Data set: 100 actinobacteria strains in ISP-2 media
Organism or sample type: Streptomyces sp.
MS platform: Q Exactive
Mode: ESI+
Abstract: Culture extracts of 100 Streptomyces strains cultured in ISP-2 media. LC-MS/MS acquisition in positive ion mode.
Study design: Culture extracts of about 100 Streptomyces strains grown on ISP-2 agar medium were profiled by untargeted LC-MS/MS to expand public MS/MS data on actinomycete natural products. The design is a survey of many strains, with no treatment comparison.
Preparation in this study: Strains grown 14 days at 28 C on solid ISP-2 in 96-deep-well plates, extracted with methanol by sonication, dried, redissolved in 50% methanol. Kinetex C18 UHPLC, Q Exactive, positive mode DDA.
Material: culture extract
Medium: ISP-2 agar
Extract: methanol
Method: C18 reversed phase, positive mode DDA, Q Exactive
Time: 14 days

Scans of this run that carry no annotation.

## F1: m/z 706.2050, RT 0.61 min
105.0184 28;
115.0392 240;
133.0499 24;
143.0342 158;
145.0499 767;
146.0531 24;
171.0291 131;
189.0398 142;
201.0397 999;
202.0432 35;
211.0606 69;
219.0505 137;
229.0712 199;
247.0818 98;
315.0717 608;
316.0749 44;
333.0823 513;
334.0856 35

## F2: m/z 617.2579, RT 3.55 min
205.1189 44;
235.1080 49;
260.1035 63;
277.1301 176;
348.2034 22;
361.2201 80;
376.1984 34;
396.1193 22;
413.1467 116;
414.1482 20;
463.2303 63;
481.2416 999;
482.2447 150;
497.2363 58;
512.2150 21;
617.2579 315

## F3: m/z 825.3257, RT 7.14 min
123.0807 29;
145.0972 21;
381.2755 27;
399.0520 606;
400.0554 65;
401.0670 40;
427.0469 157;
428.0510 22;
445.0575 999;
446.0605 142;
565.5204 23;
680.2540 24;
825.3254 305

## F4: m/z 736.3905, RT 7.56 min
109.1015 17;
123.0807 26;
181.0951 78;
228.0276 37;
345.2522 394;
346.2555 42;
414.1281 671;
415.1312 62;
581.5162 88;
594.5557 73;
595.5621 16;
676.3687 16;
736.3911 999

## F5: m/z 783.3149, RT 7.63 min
127.0868 20;
145.0974 25;
339.2647 29;
399.0520 687;
400.0549 66;
401.0676 35;
427.0468 143;
445.0575 999;
446.0602 109;
638.2414 22;
783.3151 215

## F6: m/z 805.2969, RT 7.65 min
123.0418 11;
123.0806 16;
298.9731 9;
343.2369 14;
345.2520 82;
361.2469 121;
362.2506 16;
363.2613 20;
364.0123 26;
379.2579 19;
380.0320 15;
404.0308 11;
405.0385 28;
406.0463 11;
422.0419 14;
423.0505 12;
439.0433 20;
450.0354 11;
467.0397 365;
468.0428 44;
715.2783 11;
805.2973 999

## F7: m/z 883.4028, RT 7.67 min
123.0419 24;
123.0806 29;
145.0974 28;
399.0519 587;
400.0558 41;
427.0467 170;
428.0493 22;
439.3527 25;
445.0575 999;
446.0599 82;
738.3318 40;
865.3930 22;
883.4037 388

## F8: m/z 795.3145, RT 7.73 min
123.0805 27;
127.0866 29;
145.0973 34;
339.0305 20;
399.0521 913;
400.0551 86;
401.0674 39;
427.0466 165;
428.0523 26;
445.0576 999;
446.0604 125;
650.2415 23;
777.3063 21;
795.3154 330

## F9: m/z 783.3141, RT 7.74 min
123.0416 21;
145.0972 25;
339.2651 30;
399.0520 739;
400.0548 72;
401.0680 42;
427.0471 147;
428.0513 21;
445.0576 999;
446.0609 93;
638.2416 25;
783.3153 272

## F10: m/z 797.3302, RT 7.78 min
145.0974 23;
339.2647 32;
413.0676 719;
414.0707 75;
415.0831 36;
441.0626 129;
459.0732 999;
460.0760 117;
652.2562 23;
797.3306 229

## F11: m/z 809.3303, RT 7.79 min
145.0974 27;
365.2801 21;
399.0519 727;
400.0548 78;
401.0675 37;
427.0468 144;
428.0507 21;
445.0574 999;
446.0602 120;
664.2565 24;
809.3306 197

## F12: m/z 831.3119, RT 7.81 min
324.9886 15;
364.0129 20;
369.2518 25;
371.2676 74;
372.2710 8;
380.0312 17;
387.2626 157;
388.2660 19;
389.2785 18;
404.0317 11;
405.0384 35;
405.2737 21;
406.0459 11;
422.0425 9;
423.0478 14;
439.0448 23;
450.0371 17;
467.0396 375;
468.0425 46;
503.0987 9;
741.2942 11;
831.3132 999

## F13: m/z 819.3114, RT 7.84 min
177.0640 9;
324.9892 11;
357.2512 20;
359.2675 72;
364.0121 17;
375.2626 109;
376.2661 13;
377.2775 20;
380.0314 13;
393.2735 20;
404.0311 10;
405.0377 30;
422.0429 11;
423.0496 12;
439.0448 22;
449.0285 9;
450.0377 13;
467.0396 345;
468.0429 36;
729.2936 10;
759.2937 11;
819.3126 999

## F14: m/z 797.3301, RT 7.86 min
127.0868 20;
145.0973 23;
353.2805 26;
399.0520 680;
400.0550 77;
401.0674 33;
427.0468 147;
428.0505 21;
445.0575 999;
446.0603 124;
652.2569 23;
797.3305 234

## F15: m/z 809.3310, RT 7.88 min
100.0759 25;
145.0974 27;
365.2805 41;
399.0521 738;
400.0551 79;
401.0674 35;
427.0469 145;
428.0505 21;
445.0576 999;
446.0605 126;
664.2577 21;
809.3309 234

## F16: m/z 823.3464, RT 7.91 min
145.0973 22;
413.0676 749;
414.0705 73;
415.0832 40;
441.0625 133;
459.0731 999;
460.0761 105;
823.3465 221

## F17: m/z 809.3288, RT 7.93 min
100.0757 28;
123.0803 22;
127.0867 21;
145.0972 31;
365.2806 25;
399.0520 723;
400.0547 63;
401.0673 29;
427.0470 154;
428.0512 23;
445.0576 999;
446.0606 124;
457.0767 22;
664.2574 21;
809.3308 245

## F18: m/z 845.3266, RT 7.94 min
123.0420 53;
123.0808 15;
162.1464 13;
181.0841 15;
205.2040 13;
298.8803 11;
364.0124 14;
371.2676 106;
380.0316 28;
387.2621 179;
388.2669 19;
389.2785 17;
405.2734 29;
419.0544 27;
437.0641 26;
453.0612 42;
465.0600 12;
481.0552 355;
482.0586 47;
824.7477 15;
845.3280 999

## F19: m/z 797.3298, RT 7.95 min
127.0868 26;
145.0974 32;
353.2804 23;
399.0520 877;
400.0549 102;
401.0678 36;
427.0469 176;
428.0512 24;
445.0576 999;
446.0603 133;
652.2571 32;
779.3194 28;
797.3307 341

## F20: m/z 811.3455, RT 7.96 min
145.0974 26;
353.2806 30;
399.0522 51;
413.0677 728;
414.0707 75;
415.0829 36;
441.0627 139;
442.0659 20;
445.0576 69;
446.0604 30;
459.0732 999;
460.0760 119;
666.2722 22;
811.3461 261

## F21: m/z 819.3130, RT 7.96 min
100.0757 12;
123.0418 11;
123.0807 16;
193.0949 11;
283.0205 13;
357.2510 12;
359.2676 80;
364.0132 14;
375.2626 115;
377.2785 26;
380.0319 13;
393.2725 13;
405.0387 25;
406.0477 12;
423.0500 11;
439.0450 21;
450.0369 19;
467.0398 258;
468.0438 36;
503.1001 19;
729.2924 25;
819.3127 999

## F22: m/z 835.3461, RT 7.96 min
399.0521 741;
400.0550 68;
401.0676 40;
427.0469 129;
445.0576 999;
446.0604 98;
690.2728 25;
835.3462 204

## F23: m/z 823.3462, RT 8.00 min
127.0868 20;
145.0974 25;
379.2963 22;
399.0521 687;
400.0550 66;
401.0678 40;
413.0677 53;
427.0470 136;
445.0576 999;
446.0604 98;
459.0733 64;
678.2712 25;
823.3466 235

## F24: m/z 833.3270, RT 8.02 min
324.9886 11;
364.0127 17;
371.2677 17;
373.2834 72;
374.2865 9;
380.0308 17;
389.2783 134;
390.2816 19;
391.2940 18;
404.0310 11;
405.0383 29;
406.0460 10;
407.2888 18;
422.0419 11;
423.0480 15;
439.0447 20;
450.0362 14;
467.0397 342;
468.0425 39;
743.3105 10;
815.3187 10;
833.3290 999

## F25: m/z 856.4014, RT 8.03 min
367.2963 38;
399.0519 409;
400.0547 53;
401.0668 21;
427.0468 191;
445.0576 999;
446.0605 110;
666.2729 22;
793.3345 35;
811.3464 984;
812.3491 274

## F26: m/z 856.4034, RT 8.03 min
367.2968 42;
399.0521 420;
400.0549 41;
401.0683 26;
427.0472 186;
428.0504 34;
445.0576 999;
446.0609 115;
666.2723 32;
793.3355 37;
811.3467 954;
812.3495 280

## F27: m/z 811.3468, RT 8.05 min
145.0974 22;
367.2961 28;
399.0519 675;
400.0549 67;
401.0675 36;
427.0468 149;
445.0574 999;
446.0602 112;
666.2715 21;
811.3463 223

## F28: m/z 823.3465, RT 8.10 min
127.0867 28;
145.0975 39;
379.2959 23;
385.0367 20;
399.0521 868;
400.0550 73;
401.0678 37;
411.0722 24;
427.0471 162;
428.0510 27;
431.0418 25;
445.0576 999;
446.0605 103;
457.0776 35;
678.2724 33;
805.3362 34;
823.3466 298

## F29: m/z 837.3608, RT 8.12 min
127.0868 21;
145.0974 25;
393.3117 22;
399.0521 715;
400.0551 69;
401.0677 37;
413.0677 44;
417.0629 21;
427.0470 142;
445.0576 999;
446.0604 108;
459.0732 55;
692.2886 22;
837.3621 223

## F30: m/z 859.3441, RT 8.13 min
123.0418 20;
123.0806 20;
137.0575 13;
181.0840 25;
206.1027 12;
324.9897 12;
364.0122 20;
380.0320 12;
397.2840 25;
399.2989 53;
401.2766 14;
405.0397 25;
406.0480 16;
415.2941 136;
416.2990 26;
417.3107 16;
433.3034 21;
467.0397 257;
468.0440 27;
481.0536 16;
769.3242 11;
859.3441 999

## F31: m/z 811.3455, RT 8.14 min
145.0974 25;
367.2962 29;
399.0519 666;
400.0550 59;
401.0675 34;
417.0620 20;
427.0468 140;
445.0575 999;
446.0603 101;
666.2720 26;
811.3463 239

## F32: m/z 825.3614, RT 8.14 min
145.0973 23;
367.2962 27;
413.0674 715;
414.0703 77;
415.0830 36;
441.0624 134;
445.0573 23;
459.0729 999;
460.0758 124;
680.2876 24;
825.3616 236

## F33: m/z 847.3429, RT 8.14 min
324.9887 8;
364.0123 17;
371.2678 14;
373.2833 59;
380.0311 23;
389.2781 118;
390.2817 10;
391.2940 16;
407.2892 12;
418.0461 8;
419.0544 26;
420.0605 9;
436.0571 10;
437.0654 18;
453.0606 18;
464.0519 13;
481.0553 343;
482.0582 36;
743.3112 10;
773.3056 7;
829.3342 8;
847.3441 999

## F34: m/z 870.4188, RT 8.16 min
123.0417 39;
239.0896 22;
304.9321 23;
413.0674 437;
414.0689 50;
441.0619 200;
442.0657 32;
459.0732 999;
460.0761 161;
544.9316 24;
593.5519 169;
743.5258 22;
776.9890 28;
807.3566 28;
825.3620 886;
826.3654 300

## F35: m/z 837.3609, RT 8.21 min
127.0868 20;
145.0974 26;
393.3118 27;
399.0521 649;
400.0550 70;
401.0676 30;
413.0676 43;
425.0882 38;
427.0469 138;
445.0576 999;
446.0603 109;
459.0729 46;
471.0950 51;
692.2876 23;
837.3621 232

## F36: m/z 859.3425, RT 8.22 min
123.0419 28;
123.0807 20;
137.0575 23;
181.0838 17;
380.0301 18;
399.2994 44;
405.0389 16;
415.2941 136;
416.2978 15;
433.3046 25;
439.0440 16;
440.0473 14;
445.0407 36;
446.0421 36;
447.0419 17;
467.0396 311;
468.0427 29;
473.0362 18;
491.0467 65;
492.0480 51;
493.0464 28;
859.3442 999

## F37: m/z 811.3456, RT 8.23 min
145.0975 22;
367.2967 28;
399.0520 681;
400.0548 67;
401.0680 27;
427.0469 145;
445.0576 999;
446.0605 106;
811.3465 217

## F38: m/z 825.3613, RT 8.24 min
127.0868 24;
145.0974 28;
381.3115 33;
399.0520 648;
400.0548 70;
401.0678 30;
413.0677 244;
414.0710 26;
427.0470 145;
441.0624 44;
445.0576 999;
446.0606 113;
459.0731 319;
460.0764 37;
680.2887 35;
825.3618 303

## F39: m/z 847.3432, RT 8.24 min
123.0418 31;
123.0807 30;
137.0575 17;
152.8045 13;
181.0837 15;
193.0841 13;
209.0791 16;
283.0200 37;
364.0126 21;
380.0311 27;
387.2987 55;
389.2783 36;
403.2943 94;
404.0310 13;
404.2973 19;
405.0402 22;
421.3051 17;
467.0396 227;
468.0426 29;
481.0547 118;
837.2899 12;
847.3438 999

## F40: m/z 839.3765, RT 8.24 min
145.0974 25;
339.0308 21;
367.2963 27;
399.0519 58;
400.0551 48;
413.0676 34;
427.0834 745;
428.0864 85;
429.0988 37;
445.0578 65;
446.0605 68;
455.0781 130;
456.0819 20;
459.0731 46;
473.0890 999;
474.0917 126;
694.3026 30;
821.3674 20;
839.3769 274

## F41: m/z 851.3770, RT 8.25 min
145.0974 23;
339.0306 20;
393.3117 29;
413.0677 711;
414.0707 72;
415.0832 40;
441.0626 141;
459.0732 999;
460.0761 117;
706.3039 20;
851.3777 231

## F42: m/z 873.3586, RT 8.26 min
123.0419 10;
298.9734 13;
324.9891 9;
364.0132 21;
380.0316 21;
397.2844 11;
399.2989 63;
400.3035 9;
415.2941 157;
416.2968 18;
417.3106 10;
419.0550 28;
420.0627 10;
433.3050 16;
437.0664 14;
453.0612 13;
464.0531 10;
481.0554 344;
482.0576 39;
522.0825 11;
769.3250 12;
873.3600 999

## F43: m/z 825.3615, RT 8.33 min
127.0869 31;
145.0973 39;
339.0311 22;
381.3126 23;
385.0362 146;
399.0521 844;
400.0548 60;
401.0672 46;
413.0315 42;
413.0676 142;
427.0469 167;
428.0508 22;
431.0420 208;
441.0623 34;
445.0576 999;
446.0604 115;
459.0732 217;
460.0766 25;
680.2880 41;
807.3516 33;
825.3618 454

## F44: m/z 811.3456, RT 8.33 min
100.0758 21;
145.0973 45;
367.2955 24;
399.0521 692;
400.0543 68;
401.0671 24;
427.0473 133;
445.0577 999;
446.0605 115;
666.2731 26;
811.3469 255

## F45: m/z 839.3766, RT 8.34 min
145.0974 23;
395.3279 27;
399.0521 677;
400.0548 66;
401.0677 31;
427.0471 145;
445.0576 999;
446.0604 113;
694.3031 22;
839.3778 229

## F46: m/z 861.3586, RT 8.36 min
324.9887 12;
364.0127 15;
380.0308 15;
399.2991 18;
401.3147 60;
402.3177 7;
404.0310 9;
405.0385 29;
406.0453 10;
417.3095 125;
418.3127 16;
419.3251 14;
422.0416 10;
423.0482 13;
435.3202 13;
439.0448 14;
450.0359 11;
467.0397 318;
468.0425 29;
771.3414 8;
843.3501 8;
861.3602 999

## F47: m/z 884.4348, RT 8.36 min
395.3275 37;
399.0521 405;
400.0549 37;
427.0471 187;
428.0510 22;
445.0577 999;
446.0607 115;
694.3019 20;
821.3674 33;
839.3781 902;
840.3809 244

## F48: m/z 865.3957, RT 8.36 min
127.0868 31;
145.0975 27;
399.0520 52;
413.0673 48;
427.0834 776;
428.0858 106;
429.0993 32;
445.0584 56;
455.0779 101;
456.0811 24;
459.0731 75;
468.1096 24;
469.0455 31;
473.0890 999;
474.0924 107;
720.3164 39;
847.3840 23;
865.3893 324

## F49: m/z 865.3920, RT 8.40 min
123.0419 28;
127.0867 28;
145.0975 64;
339.0309 41;
340.0378 21;
399.0523 363;
400.0552 41;
401.0671 21;
413.0677 746;
414.0714 77;
415.0827 23;
427.0470 80;
427.0823 62;
441.0634 140;
442.0665 23;
445.0576 539;
446.0607 67;
459.0733 999;
460.0767 98;
473.0885 70;
720.3188 27;
865.3936 394

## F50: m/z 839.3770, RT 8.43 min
395.3279 25;
399.0521 650;
400.0552 60;
401.0680 32;
427.0469 136;
445.0576 999;
446.0605 127;
694.3047 28;
839.3774 258

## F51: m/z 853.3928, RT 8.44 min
145.0974 23;
395.3277 23;
413.0677 706;
414.0706 76;
415.0831 35;
441.0627 139;
459.0732 999;
460.0761 134;
708.3192 24;
853.3932 258

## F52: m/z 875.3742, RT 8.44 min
283.0194 13;
298.9726 8;
364.0126 14;
380.0309 19;
399.2991 16;
401.3148 59;
417.3095 133;
418.0471 10;
418.3140 14;
419.0548 36;
419.3250 9;
420.0607 10;
435.3195 17;
437.0652 15;
453.0593 14;
464.0509 15;
481.0552 329;
482.0588 39;
771.3395 10;
801.3390 9;
857.3638 8;
875.3750 999

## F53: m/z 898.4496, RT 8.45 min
113.0598 21;
413.0677 433;
414.0707 24;
415.0826 27;
441.0627 219;
445.0572 30;
454.0958 26;
459.0731 945;
460.0761 103;
835.3825 54;
853.3929 999;
854.3959 249

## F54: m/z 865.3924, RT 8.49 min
145.0975 21;
399.0522 593;
400.0548 64;
401.0675 41;
421.3435 36;
427.0470 156;
445.0576 999;
446.0603 98;
720.3177 22;
847.3798 23;
865.3939 236

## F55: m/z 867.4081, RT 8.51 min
145.0972 29;
395.3278 27;
399.0518 39;
413.0676 29;
427.0833 703;
428.0859 88;
429.0995 38;
445.0570 43;
455.0782 141;
459.0744 36;
473.0890 999;
474.0922 95;
849.3965 23;
867.4084 307

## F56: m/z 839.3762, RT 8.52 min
123.0418 24;
127.0868 24;
145.0974 24;
395.3274 24;
399.0520 698;
400.0546 64;
401.0683 40;
417.0629 21;
427.0469 159;
445.0575 999;
446.0608 112;
694.3031 21;
839.3780 221

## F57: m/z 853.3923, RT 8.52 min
100.0758 26;
127.0868 22;
145.0974 28;
355.0254 26;
399.0519 683;
400.0554 56;
401.0670 26;
409.3428 21;
413.0675 346;
414.0707 40;
417.0630 22;
427.0470 161;
441.0616 61;
445.0575 999;
446.0600 100;
459.0729 444;
460.0753 54;
593.5518 29;
708.3187 34;
835.3835 31;
853.3928 372

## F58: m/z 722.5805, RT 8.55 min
132.1021 66;
185.1652 191;
186.1491 67;
199.1808 77;
213.1601 152;
227.1758 108;
231.1708 999;
232.1743 60;
334.2749 25;
344.2547 36;
413.2766 42;
419.3639 268;
420.3674 42;
447.3589 854;
448.3623 150;
464.3855 108;
465.3680 123;
518.4326 48;
564.4380 54;
578.4542 26;
581.5152 30;
649.5291 24

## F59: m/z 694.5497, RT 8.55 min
118.0864 25;
132.1021 50;
185.1652 168;
186.1491 59;
199.1809 82;
213.1602 146;
227.1758 161;
231.1708 999;
232.1745 58;
344.2557 26;
413.2766 40;
419.3639 294;
420.3674 53;
447.3589 804;
448.3625 134;
464.3858 104;
465.3680 90;
518.4324 40;
552.5074 33;
564.4382 47;
578.4564 25;
649.5281 32

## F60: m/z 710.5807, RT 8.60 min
132.1022 80;
199.1808 267;
200.1649 84;
227.1758 263;
245.1864 999;
246.1901 86;
358.2711 24;
393.3483 214;
421.3432 706;
422.3469 99;
427.2917 35;
438.3697 99;
439.3529 142;
440.3572 28;
448.3636 22;
506.4317 28;
534.4267 36;
552.4385 81;
637.5276 24

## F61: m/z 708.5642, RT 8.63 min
132.1022 82;
199.1808 257;
200.1647 69;
227.1758 246;
228.1793 21;
245.1865 999;
246.1900 75;
334.2747 21;
358.2704 27;
419.3640 245;
420.3679 32;
427.2924 28;
447.3590 703;
448.3623 129;
464.3853 65;
465.3684 92;
532.4484 27;
560.4420 28;
578.4542 33;
663.5428 23

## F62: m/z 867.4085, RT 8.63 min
399.0520 626;
400.0548 59;
401.0679 36;
423.3592 26;
427.0469 149;
445.0576 999;
446.0604 101;
722.3360 23;
849.4014 20;
867.4089 248

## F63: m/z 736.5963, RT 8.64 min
132.1022 85;
199.1809 235;
200.1649 62;
227.1759 261;
245.1865 999;
246.1902 51;
313.2493 22;
358.2709 20;
419.3640 247;
420.3678 23;
427.2927 36;
447.3591 769;
448.3627 103;
464.3854 80;
465.3683 114;
532.4492 21;
560.4427 35;
578.4535 63;
663.5402 22
